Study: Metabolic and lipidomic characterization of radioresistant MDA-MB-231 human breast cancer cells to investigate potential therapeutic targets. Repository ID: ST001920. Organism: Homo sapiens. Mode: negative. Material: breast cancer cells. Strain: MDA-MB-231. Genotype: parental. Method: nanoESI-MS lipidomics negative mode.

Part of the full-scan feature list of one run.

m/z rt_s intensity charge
758.6 55 3.1e3 -
512.1 55 3.0e3 1
791.4 55 2.9e3 1
810.6 55 2.9e3 -
622.9 55 2.6e3 -
721.6 55 2.5e3 -
583.5 55 3.7e3 -
540.2 55 3.5e3 -
607.7 55 3.3e3 -
820.5 55 2.4e3 -
558.9 55 5.7e3 -
580.2 55 4.0e3 -
534.4 55 3.3e3 -
640.0 55 3.6e3 -
776.5 55 2.9e3 -
746.4 55 2.5e3 -
557.9 55 2.5e3 -
716.6 55 2.5e3 -
1063.2 55 2.3e3 -
817.6 55 2.2e3 -
557.3 55 2.2e3 -
634.9 55 2.2e3 -
594.9 55 4.1e3 -
612.8 55 3.7e3 -
784.8 55 3.6e3 -
789.9 55 3.0e3 -
837.5 55 3.0e3 1
588.6 55 2.8e3 -
630.2 55 2.3e3 -
812.8 55 2.2e3 -
589.9 55 3.4e3 -
758.1 55 4.1e3 -
833.5 55 4.0e3 -
557.1 55 3.6e3 -
589.2 55 3.6e3 -
1062.2 55 2.5e3 -
764.5 55 2.4e3 -
592.0 55 5.0e3 -
567.8 55 4.4e3 -
560.0 55 4.4e3 -
